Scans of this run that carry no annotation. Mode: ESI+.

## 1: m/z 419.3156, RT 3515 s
403.2040:18 402.8460:9 396.9220:10 385.3671:10 371.1590:11 360.9110:8 298.0130:13 286.8200:15 236.9451:20 172.0500:100 171.0201:98 150.0980:23 148.8230:10 86.0820:10 85.0410:16 71.9580:28 70.9901:23 56.9110:21

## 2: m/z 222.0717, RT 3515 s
204.0750:100 194.1710:3 178.9541:4 165.9740:8 161.9670:4 151.9541:5 134.9240:4 106.0090:5 95.0550:4 91.9850:50 91.0861:87 86.9801:8 83.0001:3 75.9720:5 75.0280:4 74.0321:56 72.9911:94 55.0010:5

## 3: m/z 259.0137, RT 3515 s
241.0050:34 231.0901:48 217.1451:54 215.0450:50 195.0890:37 184.9480:33 175.1641:61 167.0111:44 159.0120:45 156.9270:39 149.1450:47 129.0611:100 121.0301:40 111.1080:79 104.9820:40 101.0610:94 99.0080:83 84.9770:37

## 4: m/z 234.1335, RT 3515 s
217.0721:82 206.0120:6 199.0051:19 173.0750:100 154.9601:82 146.9971:18 129.0840:5 111.0830:60 101.0020:16 99.0760:6 93.0241:7 89.0300:14 85.0340:7 83.0910:16 80.9460:8 71.0520:9 58.9031:7 57.0581:9

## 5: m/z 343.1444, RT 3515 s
326.9741:31 325.1471:18 228.8810:12 219.9691:31 202.2070:20 201.8801:14 184.1230:10 172.9751:13 163.1060:100 104.9650:55 101.1190:12 93.0170:30 91.1031:67 82.9890:13 75.0091:16 74.0870:13 73.0400:91 54.9800:12

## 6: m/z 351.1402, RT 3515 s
334.0340:12 332.9751:11 307.0870:11 293.2650:11 273.1640:7 249.1800:13 244.9531:9 230.9911:24 228.0480:38 123.0900:14 121.0311:21 120.0951:7 101.0380:100 96.9051:10 95.0741:10 70.9810:8 58.9310:25 56.8991:8

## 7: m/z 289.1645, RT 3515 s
271.2930:22 270.9770:29 229.0860:100 215.1811:33 187.1161:18 175.0871:37 136.9970:20 127.0760:23 125.0890:28 115.1180:15 111.0090:22 108.8631:23 99.0100:65 96.9290:18 72.9240:14 68.9391:24 57.0691:21 54.9870:37

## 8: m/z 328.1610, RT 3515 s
251.0161:5 239.0361:100 238.1020:10 234.0400:10 233.1271:5 230.0061:5 225.0280:28 221.0641:84 175.1150:4 172.1200:6 166.9810:4 111.1340:4 99.0830:26 95.1181:8 91.0340:13 72.9371:4 69.0010:4 57.0090:6

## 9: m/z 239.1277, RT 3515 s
221.0170:100 211.0130:7 203.2600:8 163.1260:9 160.8980:8 149.0380:7 132.9810:14 123.1130:9 105.0451:27 97.0770:7 95.1200:14 90.9820:67 89.0230:22 83.0870:8 72.9591:46 69.0110:11 58.9450:8 56.9950:16

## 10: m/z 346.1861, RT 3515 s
328.8061:35 328.2520:57 318.1390:46 276.9200:32 258.0710:34 257.0531:65 223.2330:32 213.1520:35 205.1580:44 175.1130:36 123.0011:100 119.0980:35 102.0110:77 99.1080:100 86.9460:34 86.0300:40 57.0161:33 55.0310:43

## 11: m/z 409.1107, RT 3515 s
350.2110:7 349.8630:11 336.0430:9 332.3320:11 303.1130:9 272.2891:24 271.8871:88 270.9331:62 258.2251:7 247.9660:9 229.9410:91 229.0230:100 193.0850:6 142.1381:10 136.0790:10 101.0600:10 86.9791:10 58.8910:10

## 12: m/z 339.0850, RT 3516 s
321.1281:35 310.8961:59 293.2600:25 267.0771:43 256.8230:23 251.2201:43 247.1890:77 229.2040:25 215.0340:44 201.1861:38 160.9101:34 124.9420:25 100.9680:42 97.0250:33 91.0011:46 83.0740:100 72.9270:23 71.0551:52

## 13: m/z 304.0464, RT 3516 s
287.0831:10 276.0550:13 258.1160:8 245.0970:7 215.0190:16 149.0560:16 143.0281:10 129.1230:10 125.1331:10 117.0190:11 112.9280:17 110.8450:8 98.9970:34 83.0421:16 81.0530:8 72.9790:12 70.9550:6 69.0251:100

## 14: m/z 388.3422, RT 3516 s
355.0020:8 299.3031:4 284.8810:9 259.1951:3 241.0890:4 228.0720:7 227.0050:5 225.9400:7 150.0090:4 149.0901:5 146.9671:40 128.9741:100 111.0270:57 101.1151:29 73.0360:5 71.0031:22 56.9550:9

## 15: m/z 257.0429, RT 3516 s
239.1380:23 215.1110:38 187.0490:35 183.1160:29 175.0900:28 173.0761:24 141.8641:30 137.0591:44 135.9420:36 131.1070:30 121.0781:25 109.0240:27 107.9860:50 95.0380:40 81.0020:29 71.0700:44 69.0700:35 57.0051:100

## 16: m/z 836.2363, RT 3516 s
836.2250:38 662.7191:44 417.1651:78 360.8750:100 358.0520:75 356.9150:51 355.9130:37 355.0600:100 300.9290:53 299.9400:27 299.0511:53 285.0890:39 242.9491:31 241.1651:33 239.2591:40 166.9660:52 149.0430:57 91.1170:42

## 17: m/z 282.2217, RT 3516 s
268.2211:22 267.8621:100 266.3151:24 265.8620:57 254.1080:23 240.1270:42 226.1060:19 166.2080:27 100.1181:27 96.0580:22 94.0890:20 91.9541:40 90.9710:25 73.9911:23 73.0020:74 69.0100:27 58.9890:21 56.8900:56

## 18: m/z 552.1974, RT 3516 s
371.1390:55 300.9530:23 299.0630:26 297.0870:35 296.0700:15 295.2640:15 294.9420:14 241.1560:55 240.0400:32 238.9431:100 226.9601:46 225.9940:16 225.0310:52 223.0951:40 222.0630:26 221.0510:57 167.0271:20 148.9931:27

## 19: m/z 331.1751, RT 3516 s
288.0981:6 285.9530:7 273.0811:11 271.9441:20 252.2810:7 242.0150:7 229.9860:23 227.1860:7 223.1090:17 215.8080:7 149.0340:100 142.0971:7 127.1440:7 117.0330:9 113.0990:21 110.8760:6 99.9770:7 98.9610:50

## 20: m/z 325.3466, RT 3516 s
307.2240:52 282.9630:27 267.2030:35 263.2080:24 237.2831:33 199.1901:52 179.0100:26 174.9800:28 135.1351:42 130.9310:29 111.0920:33 106.9150:44 97.0671:45 85.0200:100 83.0460:66 71.0441:67 68.9860:51 54.9690:24

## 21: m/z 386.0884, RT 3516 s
345.1200:32 328.9060:82 301.2440:32 298.8570:30 297.0321:26 287.0701:24 286.0351:41 285.0031:47 268.8270:43 241.1110:34 227.0860:74 225.0080:37 222.9020:52 149.0440:24 146.8671:43 128.9561:100 111.0741:50 70.9341:25

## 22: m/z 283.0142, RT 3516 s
143.0300:93 141.9780:100 89.0670:20 88.0491:55 56.0040:5 54.9290:17

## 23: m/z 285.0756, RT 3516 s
270.8421:16 268.9850:82 267.0060:19 243.7990:23 215.9540:48 159.9371:92 144.0311:53 143.0070:54 141.9530:42 124.9370:15 99.0541:100 95.0680:19 88.0440:32 84.9560:24 71.0830:22 62.9510:35 57.0571:55 54.9590:17

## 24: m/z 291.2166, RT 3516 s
247.1561:68 246.2110:58 233.2680:46 230.1670:39 201.8451:100 198.1020:42 179.0260:69 172.9881:46 168.9831:75 164.2050:56 141.1830:75 123.1101:47 121.0181:68 113.0050:42 84.9250:39 73.9691:53 59.0520:71 58.0651:81

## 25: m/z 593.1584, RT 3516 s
566.7010:20 546.8340:15 484.7900:17 462.9650:22 442.0060:14 361.1251:20 355.0991:100 352.1970:15 351.3711:20 300.7860:17 284.8730:25 251.1820:14 238.8680:20 227.0271:18 225.1821:19 167.0881:23 90.9731:39 72.9820:24

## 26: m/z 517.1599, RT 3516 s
425.2160:13 388.9570:4 376.1201:7 366.0330:4 358.8661:9 355.1300:7 312.6920:4 302.1830:5 294.9390:20 292.1530:6 241.1351:7 239.0520:100 225.0590:74 221.1310:79 200.8171:4 149.0940:6 90.9760:17 72.9660:10

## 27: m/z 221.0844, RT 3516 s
209.0271:9 205.1270:4 177.0430:6 149.0011:100 121.0061:3 95.1280:3 93.0950:12 91.0790:19 75.0180:6 73.0401:26

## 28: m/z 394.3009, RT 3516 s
376.2560:54 372.2030:44 334.3870:30 292.9780:35 282.0580:64 274.0660:30 261.2981:39 256.7650:30 253.0820:28 251.9641:67 226.0630:35 205.1240:39 151.0211:78 145.1750:36 134.9750:38 120.0541:37 109.0961:48 84.9290:100

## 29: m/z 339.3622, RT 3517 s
321.1140:52 293.0771:38 239.1360:22 228.9721:25 211.2300:24 177.0520:37 133.0600:25 123.0231:53 109.0560:26 96.9260:24 95.0910:59 93.0070:20 85.0411:46 83.0470:75 71.0191:88 68.9561:75 56.9240:100 55.0390:23

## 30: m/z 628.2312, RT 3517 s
422.1450:26 373.0930:48 302.2731:30 301.0181:66 298.8560:52 298.3020:26 297.0080:66 242.1570:29 241.0400:44 239.9480:41 239.0160:43 227.8071:31 227.0071:100 226.0741:25 225.0911:38 223.1260:86 221.0160:27 166.9800:31

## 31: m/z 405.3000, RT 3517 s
387.1700:49 302.0830:46 299.9430:38 297.8871:37 297.0070:45 242.0471:26 241.1431:53 228.0130:82 226.9981:93 226.1250:44 225.7911:34 225.2280:49 224.1031:60 223.0750:75 168.0870:37 149.0530:99 71.0371:100 56.9430:65

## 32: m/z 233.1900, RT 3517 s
215.0141:100 187.0411:63 176.9071:35 172.9850:26 168.1990:35 161.0640:33 156.8420:37 149.1240:43 144.9030:54 121.1140:37 119.0210:27 109.0610:33 105.0971:42 95.0520:43 85.0301:43 68.9791:31 58.9390:55 56.9121:87

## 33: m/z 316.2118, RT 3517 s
299.2380:36 260.0590:75 227.0250:65 226.1171:44 216.1030:73 204.1620:64 185.9700:47 138.9930:72 123.1470:43 122.0700:40 115.0600:46 102.1060:39 93.1200:39 91.0590:100 81.0201:46 70.9780:43 56.9220:71 54.8970:45

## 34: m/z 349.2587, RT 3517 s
332.3450:8 331.1520:7 303.3150:7 271.0890:8 248.9281:6 231.1520:10 230.7900:6 228.9440:100 149.0320:39 147.0860:83 139.1410:6 119.0431:9 100.0111:6 97.0451:7 85.0490:11 82.9110:6 71.0271:5 56.9270:20

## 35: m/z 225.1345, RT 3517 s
209.0290:6 207.0950:3 197.0500:6 165.0150:4 146.9801:16 109.0870:5 105.0120:86 99.0790:5 94.9990:6 83.0490:4 80.9850:46 78.9901:14 69.0020:8 56.9500:8 54.9431:100

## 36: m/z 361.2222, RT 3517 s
345.0500:24 343.1010:30 325.3440:31 276.9900:27 273.0690:20 219.1880:23 191.1741:22 189.0000:29 184.9501:75 163.9830:100 163.0700:47 133.0600:21 129.0280:88 124.9410:21 101.1071:20 98.9230:46 94.9860:57 90.9430:44

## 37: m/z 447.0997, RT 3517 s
360.8781:100 359.9950:19 358.9890:20 344.9850:6 342.9391:16 341.0851:5 326.9980:8 224.9401:12 223.0480:8 167.0740:21 149.0040:93 100.0970:9 99.0920:21 91.0810:22 85.0240:17 72.9820:22 71.0260:26 56.9670:21

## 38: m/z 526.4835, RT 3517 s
516.7601:78 456.3051:74 437.1320:46 400.1920:63 385.3190:41 383.3730:42 361.1890:42 355.1451:100 346.8040:46 311.0161:83 302.0750:62 267.2760:51 244.9661:69 188.0460:53 162.8030:49 98.1310:46 86.0410:68 65.0450:69

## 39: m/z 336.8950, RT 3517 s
319.1490:36 309.0130:65 308.6770:36 291.2890:25 281.2121:45 279.0691:40 277.0891:100 272.9751:26 258.9181:24 257.2740:44 244.7910:21 234.9061:29 184.9250:49 144.9780:26 138.0910:22 136.9331:30 87.9110:34 87.0000:71

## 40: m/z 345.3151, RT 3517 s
327.0940:17 281.2100:6 275.2471:6 273.0370:6 230.9310:6 222.0381:100 216.9550:5 204.0940:24 173.0341:5 147.0401:6 140.9321:7 136.9951:8 120.9351:7 109.0630:6 105.0301:10 100.0601:7 81.0840:7 73.0101:6

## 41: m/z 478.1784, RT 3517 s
371.1430:100 369.1671:18 301.1050:70 300.1490:25 298.8800:28 296.9950:66 295.1170:30 241.0060:66 240.1540:32 239.0490:47 226.9701:43 224.9660:55 223.1550:53 222.0740:24 221.1151:48 166.9890:39 150.0860:18 149.0491:43

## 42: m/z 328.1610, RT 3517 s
240.0810:14 222.1280:10 176.8461:4 174.8650:14 129.0141:5 99.0031:100

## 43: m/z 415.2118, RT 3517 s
376.6811:3 344.8980:100 344.3700:4 234.2191:4 221.0290:5 215.0571:3 138.9970:4 119.0550:41 91.0270:35 72.9461:41 60.0100:3

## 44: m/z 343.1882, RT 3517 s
327.0100:28 325.2250:12 273.2520:11 220.0321:81 202.0630:51 199.1131:11 163.0360:100 158.9341:12 143.0450:16 105.0600:36 101.0430:19 99.0240:12 92.9731:11 91.0000:68 75.0311:14 73.0640:72 71.0680:16 56.9890:22

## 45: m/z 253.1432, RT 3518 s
235.1550:22 230.0660:20 228.9101:30 197.0410:100 179.0491:47 141.0271:72 137.0801:23 123.0890:51 111.0040:21 109.0611:22 98.9610:76 96.9771:26 95.0210:42 85.0130:25 81.0070:27 68.9760:50 59.0510:17 57.0000:74

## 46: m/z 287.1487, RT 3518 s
269.0590:36 220.0730:20 218.0070:16 215.1210:14 189.0520:10 174.8820:10 163.1800:12 146.9821:15 135.0621:13 129.0151:12 111.1500:47 99.0290:100 97.0660:16 73.0751:13 71.0081:21 68.9930:49 62.8951:21 54.8970:13

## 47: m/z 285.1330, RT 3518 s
270.8791:15 269.0280:100 267.0760:18 244.0701:20 215.9100:27 160.8611:12 159.8631:74 143.9940:31 142.9290:17 142.1790:25 125.1521:29 99.0011:44 94.9920:21 87.9870:22 85.1111:15 62.8880:15 57.0380:29 54.9720:15

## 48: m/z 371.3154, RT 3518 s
357.1410:59 355.0500:43 303.1200:17 301.0060:18 299.2050:11 298.8411:14 286.9940:100 284.9871:53 187.1140:12 168.9160:15 148.8410:17 130.1000:19 128.9790:38 112.0310:20 111.0010:41 91.0250:73 74.9330:24 72.9430:100

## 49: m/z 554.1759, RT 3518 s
372.9691:27 371.1530:77 357.0660:48 299.2800:26 298.9011:31 298.1501:28 297.1861:39 296.0480:33 243.1300:49 242.0950:30 241.7850:24 240.9760:100 240.0570:53 239.1820:47 225.1350:75 224.0541:29 222.9200:50 221.0620:65

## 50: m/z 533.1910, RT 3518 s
516.1140:7 488.0991:11 370.0641:9 357.0460:8 356.0380:9 299.9931:27 299.1411:37 239.9611:80 238.9230:100 226.0000:52 224.9860:54 222.0341:53 221.1280:60 167.9870:14 167.0480:21 149.0110:29 91.0670:9 72.9790:14

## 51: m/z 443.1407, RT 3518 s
240.0810:4 239.1010:4 221.0740:3 203.1570:100 202.7680:3 185.0630:29 139.0990:15 121.0450:4 71.0081:9 56.9640:6

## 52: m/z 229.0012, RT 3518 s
211.9790:30 202.1840:48 201.8420:25 186.0490:23 154.9150:17 148.0720:25 121.1221:25 115.1241:31 112.9930:17 108.9970:57 108.1050:25 107.0481:20 101.0580:100 100.0690:82 95.9760:17 88.8640:22 79.1010:21 69.0120:29

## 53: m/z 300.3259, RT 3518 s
283.9230:31 281.9791:100 271.9480:17 266.3260:12 183.8150:15 169.0700:15 133.1081:12 122.9770:38 113.8980:13 98.0131:14 97.0740:22 95.0800:27 89.0150:39 86.0560:19 85.0160:37 74.0221:17 71.0770:43 69.0450:24

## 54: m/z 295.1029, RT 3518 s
283.8430:22 280.0650:12 228.0690:100 226.9650:58 226.1340:53 225.7881:25 182.0921:21 154.8511:15 113.0320:16 109.1250:12 98.9660:38 90.9720:19 88.9940:13 81.0600:30 73.9590:11 73.0751:15 56.9890:15 54.8940:21

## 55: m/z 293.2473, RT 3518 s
275.2900:9 243.0231:4 233.2051:7 222.0940:8 201.9801:4 191.1630:6 180.7931:6 175.1930:4 161.1151:5 148.9410:16 138.9551:7 123.0560:9 109.1410:4 102.0641:6 101.0810:100 80.9980:6 70.9910:8 58.9320:13

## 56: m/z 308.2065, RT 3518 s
290.0721:17 255.0600:11 248.9980:13 237.9860:10 214.0520:17 213.0461:26 176.9061:13 174.9040:9 149.0640:20 129.1010:11 122.1631:20 120.9781:20 101.0510:100 99.1311:22 97.0090:10 73.0241:20 59.0630:34 56.9011:46

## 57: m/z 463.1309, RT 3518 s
446.0900:5 430.0970:46 359.9690:100 358.9890:43 343.8840:6 341.8790:12 340.8651:8 224.9090:5 223.1320:6 167.9740:4 167.0180:8 150.0391:5 149.0770:9 91.0451:14 72.9901:14

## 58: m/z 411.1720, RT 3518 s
388.2870:9 382.9140:7 369.0780:56 339.8540:11 337.2821:9 327.0910:100 319.2261:16 317.0350:8 308.9460:9 293.3531:9 273.1761:11 245.0180:11 230.9671:17 230.1600:13 227.9310:7 225.0761:10 219.2091:32 90.9310:14

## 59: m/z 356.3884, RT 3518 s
338.3320:10 328.0750:9 320.0080:12 286.0860:100 285.1750:18 284.8370:22 269.8951:11 253.1961:13 249.1181:23 177.1060:15 161.0490:13 92.0630:30 90.9930:61 85.0271:11 74.0270:28 73.0321:92 70.9100:17 56.9631:20

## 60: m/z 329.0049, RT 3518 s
295.2400:8 277.1420:21 265.1241:8 241.1190:19 239.0081:19 227.0501:12 223.0780:27 221.0951:11 175.9071:8 154.9581:8 148.8961:91 137.0280:10 100.0840:10 99.0170:83 95.0370:12 91.8981:9 91.0301:100 71.0360:9

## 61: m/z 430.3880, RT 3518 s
360.1800:58 359.8280:100 359.0170:24 342.7710:9 342.2270:12 341.8910:20 226.1541:8 216.1160:16 204.0401:19 203.1450:15 184.9711:15 150.0440:12 148.9960:25 133.0810:9 98.9730:18 90.9930:9 85.0030:8 73.0420:24

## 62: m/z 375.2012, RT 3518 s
357.3741:41 356.9711:48 355.2780:26 333.1360:30 316.2310:25 287.0741:39 286.7400:25 285.2081:28 253.8310:30 223.0891:29 217.9651:27 214.1511:51 186.9170:30 161.1200:28 98.9891:100 93.0250:37 86.0250:47 72.9780:42

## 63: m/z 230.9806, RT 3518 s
213.0060:92 203.1130:100 189.2270:50 185.0040:41 174.9360:78 173.0331:51 171.0121:86 161.0180:78 146.9920:54 145.1881:50 121.0721:93 118.9130:49 101.0281:59 97.0710:42 95.0440:91 68.9030:45 56.9640:81 55.0201:48

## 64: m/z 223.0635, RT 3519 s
209.0241:3 197.0760:5 146.9321:8 108.9430:5 105.0770:47 99.0260:4 95.0980:5 81.0360:36 79.0591:12 68.9330:4 56.9391:5 54.9091:100

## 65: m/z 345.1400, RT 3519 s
328.0351:14 327.0240:12 284.9450:4 268.9000:4 228.9621:10 227.0990:5 225.1501:5 221.9910:100 215.0761:4 203.9620:17 185.0081:5 182.9741:4 175.1250:4 135.0620:6 95.0790:5 91.0001:10 72.9560:7 70.0540:4

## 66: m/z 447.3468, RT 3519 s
362.0600:57 361.0010:33 360.2490:9 344.1310:13 342.9571:8 167.0811:21 150.0240:40 148.9740:100 142.0960:9 129.1101:8 99.0791:18 92.0250:13 90.9951:39 85.0370:15 72.8870:19 72.0610:18 71.0440:27 57.0080:14

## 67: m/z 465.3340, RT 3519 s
447.1201:13 432.3520:21 431.9020:15 391.1220:11 362.0870:100 361.2690:19 360.9020:23 360.0551:34 345.8730:8 343.0701:10 342.0100:6 288.2261:6 231.0181:6 171.8070:6 171.0861:10 167.0250:9 148.8880:15 91.0340:8

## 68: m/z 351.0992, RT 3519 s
334.2730:11 333.1770:11 230.9580:18 228.0891:88 225.1911:23 217.1070:13 157.0990:10 141.0271:17 133.1700:10 125.0900:10 108.9520:23 101.0320:100 98.9290:10 95.0760:18 90.8611:11 84.9170:12 58.9940:13 56.8910:16

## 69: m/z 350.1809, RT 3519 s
333.2470:17 322.1891:14 296.9120:14 240.0121:19 228.8820:31 170.9560:63 156.9071:19 148.9191:17 147.9961:54 147.0720:73 143.0570:21 133.0051:15 101.0820:43 98.9790:100 90.9540:16 83.0950:20 74.0360:19 71.0170:26

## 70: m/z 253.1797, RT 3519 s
236.0571:46 198.1240:36 197.2320:20 180.0820:26 161.0340:64 159.0951:56 151.8610:27 141.9911:22 126.9240:21 123.8531:21 98.9130:47 95.1050:100 93.0780:38 87.0720:28 84.9530:36 83.0530:22 69.0660:35 57.0550:69

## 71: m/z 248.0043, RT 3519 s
225.2821:46 220.0230:34 202.8741:48 173.0231:27 166.9410:32 165.8301:27 163.9780:100 144.8250:40 129.9611:30 125.0941:26 108.9680:26 98.9430:37 95.0871:26 85.0911:27 83.0581:62 68.9961:33 59.0751:44 54.9830:33

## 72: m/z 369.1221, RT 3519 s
356.0900:40 300.9720:15 285.9920:100 284.9630:40 269.9971:13 167.0730:15 149.0311:16 146.9960:26 130.0590:29 128.9971:75 111.9620:18 111.0490:54 101.0250:35 92.0110:14 91.0981:73 74.0561:22 72.9980:55 56.9590:18

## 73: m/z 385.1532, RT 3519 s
354.8890:17 284.8320:6 241.2410:6 240.9010:6 240.0710:5 228.0070:6 227.2190:5 226.8920:6 225.9491:13 150.1080:6 148.9871:6 146.9680:100 129.0500:49 111.1080:13 100.9871:18 91.0720:16 73.1050:6 70.9281:8

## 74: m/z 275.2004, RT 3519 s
229.1920:32 215.0230:30 213.1800:28 201.2380:33 151.0881:27 147.1651:31 134.9731:28 125.0301:29 122.9841:71 121.1571:53 119.0150:40 107.1181:47 105.0190:40 95.0970:58 89.0780:36 81.0900:50 71.0030:35 57.0190:100

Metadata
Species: Homo sapiens
Instrument: Orbitrap Eclipse
Preparation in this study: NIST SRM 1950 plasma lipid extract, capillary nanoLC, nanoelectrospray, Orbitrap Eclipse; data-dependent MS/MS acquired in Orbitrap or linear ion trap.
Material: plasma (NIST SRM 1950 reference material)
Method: MS/MS in quadrupole linear ion trap
Study: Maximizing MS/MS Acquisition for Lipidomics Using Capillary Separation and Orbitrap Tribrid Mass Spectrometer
